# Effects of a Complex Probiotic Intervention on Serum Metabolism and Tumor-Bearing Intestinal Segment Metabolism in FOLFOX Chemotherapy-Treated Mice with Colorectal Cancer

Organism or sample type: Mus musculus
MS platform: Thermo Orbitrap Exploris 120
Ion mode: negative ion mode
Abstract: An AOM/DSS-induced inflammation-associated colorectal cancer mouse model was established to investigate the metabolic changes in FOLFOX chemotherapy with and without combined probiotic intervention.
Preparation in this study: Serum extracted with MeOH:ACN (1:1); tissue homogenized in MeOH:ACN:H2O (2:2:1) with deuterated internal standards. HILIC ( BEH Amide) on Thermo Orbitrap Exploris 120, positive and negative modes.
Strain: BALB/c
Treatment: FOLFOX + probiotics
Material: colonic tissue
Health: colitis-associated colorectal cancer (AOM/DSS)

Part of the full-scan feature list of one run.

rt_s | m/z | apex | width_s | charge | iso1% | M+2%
182 | 834.276 | 2.1e5 | 3 | - | - | -
182 | 1149.171 | 2.1e5 | 3 | 2 | 150 | -
182 | 171.006 | 2.1e5 | 6 | - | - | -
182 | 132.946 | 2.1e5 | 6 | - | - | -
182 | 637.820 | 2.0e5 | 3 | - | - | -
182 | 536.880 | 1.9e5 | 3 | - | - | -
182 | 496.953 | 1.9e5 | 5 | - | - | -
182 | 982.238 | 1.9e5 | 3 | - | - | -
182 | 666.803 | 1.8e5 | 5 | - | - | -
182 | 608.908 | 1.6e5 | 4 | - | - | -
182 | 87.199 | 1.6e5 | 3 | - | - | -
182 | 534.921 | 1.6e5 | 3 | - | - | -
182 | 340.926 | 1.5e5 | 3 | - | - | -
182 | 1129.207 | 1.5e5 | 3 | - | - | -
182 | 401.208 | 1.5e5 | 6 | - | - | -
182 | 72.095 | 1.4e5 | 3 | - | - | -
183 | 550.875 | 1.2e6 | 7 | 1 | 23 | 52
183 | 452.899 | 1.2e6 | 5 | - | - | -
183 | 903.726 | 7.7e5 | 4 | - | - | -
183 | 788.766 | 6.5e5 | 5 | - | - | -
183 | 532.922 | 5.0e5 | 5 | - | - | -
183 | 854.736 | 4.6e5 | 5 | - | - | -
183 | 1120.644 | 4.6e5 | 3 | 1 | 69 | 79
183 | 805.748 | 4.2e5 | 5 | - | - | -
183 | 688.305 | 4.0e5 | 5 | - | - | -
183 | 1002.202 | 3.8e5 | 3 | 1 | 97 | 68
183 | 1119.649 | 3.8e5 | 3 | - | - | -
183 | 904.226 | 3.7e5 | 3 | 1 | 70 | 46
183 | 755.765 | 3.1e5 | 5 | - | - | -
183 | 412.906 | 2.9e5 | 5 | - | - | -
183 | 592.830 | 2.8e5 | 5 | - | - | -
183 | 886.251 | 2.7e5 | 3 | 1 | 51 | -
183 | 840.752 | 2.6e5 | 5 | - | - | -
183 | 804.753 | 2.5e5 | 4 | - | - | -
183 | 379.225 | 2.4e5 | 6 | - | - | -
183 | 1122.144 | 2.4e5 | 3 | 2 | 152 | -
183 | 238.993 | 2.4e5 | 7 | - | - | -
183 | 855.241 | 2.4e5 | 4 | - | - | -
183 | 856.233 | 2.2e5 | 5 | 2 | 151 | -
183 | 496.868 | 2.1e5 | 3 | - | - | -
183 | 935.731 | 2.1e5 | 3 | - | - | -
183 | 652.848 | 2.1e5 | 5 | - | - | -
183 | 1140.612 | 2.1e5 | 3 | - | - | -
183 | 436.944 | 1.9e5 | 3 | - | - | -
183 | 714.791 | 1.8e5 | 4 | - | - | -
183 | 715.791 | 1.7e5 | 4 | - | - | -
183 | 838.254 | 1.5e5 | 4 | - | - | -
183 | 922.699 | 1.5e5 | 6 | - | - | -
183 | 672.793 | 1.5e5 | 5 | - | - | -
183 | 219.098 | 6.6e5 | 3 | - | - | -
183 | 253.130 | 6.6e5 | 3 | - | - | -
183 | 756.760 | 4.8e5 | 5 | - | - | -
183 | 806.743 | 4.7e5 | 4 | - | - | -
183 | 855.732 | 4.6e5 | 5 | - | - | -
183 | 707.772 | 3.5e5 | 7 | - | - | -
183 | 202.938 | 2.9e5 | 4 | - | - | -
183 | 170.969 | 2.9e5 | 6 | - | - | -
183 | 454.897 | 2.7e5 | 5 | - | - | -
183 | 616.365 | 2.7e5 | 5 | - | - | -
183 | 739.776 | 2.4e5 | 6 | - | - | -
183 | 706.775 | 2.4e5 | 5 | - | - | -
183 | 638.814 | 2.2e5 | 5 | - | - | -
183 | 1005.676 | 2.1e5 | 5 | - | - | -
183 | 742.776 | 2.1e5 | 7 | - | - | -
183 | 1023.659 | 1.9e5 | 5 | - | - | -
183 | 204.935 | 1.7e5 | 3 | - | - | -
183 | 907.210 | 1.7e5 | 3 | - | - | -
183 | 807.244 | 1.7e5 | 4 | - | - | -
183 | 172.985 | 1.6e5 | 6 | - | - | -
183 | 1104.644 | 1.5e5 | 5 | - | - | -
183 | 924.688 | 1.5e5 | 8 | - | - | -
183 | 391.151 | 1.5e5 | 5 | - | - | -
184 | 648.849 | 1.3e6 | 7 | 1 | 16 | 80
184 | 87.008 | 1.1e6 | 3 | - | - | -
184 | 244.093 | 8.5e5 | 2 | - | - | -
184 | 119.017 | 6.4e5 | 3 | - | - | -
184 | 179.038 | 4.8e5 | 2 | - | - | -
184 | 659.774 | 3.4e5 | 6 | - | - | -
184 | 807.736 | 3.3e5 | 7 | - | - | -
184 | 708.764 | 3.2e5 | 6 | - | - | -
184 | 757.752 | 3.1e5 | 7 | - | - | -
184 | 857.719 | 2.8e5 | 2 | - | - | -
184 | 658.782 | 2.7e5 | 5 | - | - | -
184 | 1024.651 | 2.3e5 | 6 | - | - | -
184 | 956.690 | 2.0e5 | 5 | - | - | -
184 | 112.988 | 1.8e5 | 3 | - | - | -
184 | 119.034 | 1.6e5 | 3 | - | - | -
184 | 142.998 | 1.4e5 | 3 | - | - | -
185 | 396.125 | 1.1e6 | 2 | - | - | -
185 | 200.032 | 3.2e5 | 2 | - | - | -
185 | 690.784 | 2.8e5 | 7 | - | - | -
185 | 134.047 | 2.4e5 | 4 | - | - | -
185 | 657.788 | 2.4e5 | 7 | - | - | -
185 | 758.743 | 2.3e5 | 4 | 2 | 48 | -
185 | 147.946 | 1.8e5 | 57 | - | - | -
185 | 824.721 | 1.7e5 | 9 | - | - | -
185 | 826.708 | 1.6e5 | 6 | - | - | -
185 | 102.019 | 1.5e5 | 3 | - | - | -
185 | 102.056 | 8.9e5 | 4 | - | - | -
185 | 159.077 | 7.0e5 | 3 | - | - | -
